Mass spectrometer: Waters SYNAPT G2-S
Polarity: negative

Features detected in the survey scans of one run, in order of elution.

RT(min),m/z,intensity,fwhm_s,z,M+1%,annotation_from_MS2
1.04,348.921,3.1e3,16,-,-,
1.04,457.932,2.3e3,16,-,-,
1.04,420.995,2.2e3,23,-,-,
1.04,354.929,2.0e3,16,-,-,
1.04,151.026,1.6e3,20,-,-,
1.04,213.001,1.3e3,15,-,-,
1.10,128.035,3.8e3,15,-,-,
1.10,387.013,2.3e3,15,-,-,
1.18,222.990,2.2e4,16,-,-,
1.18,218.995,1.8e4,16,1,10,
1.18,189.039,5.3e3,13,-,-,
1.18,176.979,3.7e3,16,-,-,
1.18,342.039,3.7e3,16,-,-,
1.18,180.065,2.5e3,13,-,-,
1.18,365.130,2.4e3,20,-,-,
1.18,249.005,1.9e3,23,-,-,
1.18,349.012,1.7e3,32,-,-,
1.18,329.083,1.4e3,28,-,-,
1.18,440.003,1.4e3,33,-,-,
1.24,260.021,4.5e4,16,1,10,
1.24,282.002,1.4e4,16,-,-,
1.24,117.019,3.6e3,16,-,-,
1.24,190.964,2.8e3,16,-,-,
1.24,301.052,2.0e3,25,-,-,
1.24,236.968,1.4e3,13,-,-,
1.24,418.103,1.3e3,12,-,-,
1.31,192.980,7.4e3,16,-,-,
1.31,263.020,6.0e3,16,1,13,
1.31,225.061,5.5e3,16,-,-,
1.31,197.066,5.5e3,16,-,-,
1.31,343.062,3.7e3,25,1,15,
1.31,191.001,2.3e3,28,-,-,
1.37,258.041,2.0e4,16,-,-,
1.37,188.985,3.2e3,20,-,-,
1.37,232.974,3.2e3,16,-,-,
1.37,328.040,3.1e3,12,-,-,
1.37,147.065,2.5e3,23,-,-,
1.37,365.043,2.1e3,28,1,22,
1.37,205.033,1.6e3,25,-,-,
1.45,188.001,3.0e4,15,1,7,
1.45,232.026,1.5e4,15,1,10,C8H10NO5S-
1.45,324.067,5.7e3,15,-,-,
1.45,167.033,2.6e3,15,-,-,
1.45,108.045,1.8e3,36,-,-,
1.51,197.044,1.7e4,20,-,-,
1.51,138.055,1.2e4,16,-,-,
1.51,142.050,5.6e3,16,-,-,
1.51,144.066,3.6e3,16,-,-,
1.51,202.016,1.9e3,20,1,14,
1.51,381.006,1.3e3,16,-,-,
1.57,204.979,1.0e4,16,1,5,
1.57,215.101,9.3e3,15,-,-,
1.57,319.062,3.6e3,15,-,-,
1.57,230.047,2.3e3,15,-,-,
1.57,163.060,1.5e3,12,-,-,
1.64,383.113,1.0e4,12,1,20,
1.64,138.031,3.2e3,20,-,-,
1.64,234.990,3.1e3,16,-,-,
1.64,164.071,2.2e3,16,-,-,
1.64,317.047,1.6e3,28,-,-,
1.70,181.036,6.5e4,13,-,-,
1.70,471.990,3.0e3,12,-,-,
1.70,310.111,2.1e3,36,-,-,
1.70,283.065,1.7e3,20,-,-,
1.78,326.084,7.2e4,12,-,-,
1.78,165.041,3.0e4,17,-,-,
1.78,348.065,1.2e4,12,-,-,
1.78,365.013,5.9e3,17,-,-,
1.78,197.066,5.3e3,20,-,-,
1.78,270.107,4.3e3,20,-,-,
1.78,251.992,3.1e3,25,-,-,
1.78,349.958,1.7e3,17,-,-,
1.84,246.005,1.5e5,13,1,7,C8H8NO6S-
1.84,227.995,6.0e4,17,1,9,
1.84,166.050,3.3e4,13,-,-,C8H8NO3-
1.84,220.974,7.4e3,17,-,-,
1.84,498.979,2.5e3,17,-,-,
1.92,230.011,1.4e6,17,1,7,
1.92,274.000,3.5e5,15,1,8,
1.92,206.995,2.2e5,12,-,-,
1.92,150.055,1.7e5,25,1,7,C8H8NO2-
1.92,303.068,3.5e4,12,-,-,
1.92,232.974,1.7e4,15,-,-,
1.92,279.095,7.3e3,15,-,-,
1.92,180.011,4.8e3,25,-,-,
1.92,148.040,3.5e3,29,-,-,
1.92,211.081,2.8e3,12,-,-,
1.92,329.083,2.3e3,24,-,-,
1.92,239.995,2.0e3,12,-,-,
1.92,486.005,1.9e3,20,-,-,
1.92,161.044,1.9e3,20,-,-,
1.98,370.073,4.5e5,17,-,-,
1.98,260.021,1.7e5,12,-,-,
1.98,218.995,1.4e5,17,-,-,C7H7O6S-
1.98,195.050,1.2e5,17,-,-,
1.98,233.011,4.1e4,17,1,9,
1.98,343.062,3.6e4,12,-,-,
1.98,357.077,2.0e4,17,1,15,
1.98,227.102,1.6e4,12,-,-,
1.98,113.024,1.4e4,34,1,7,
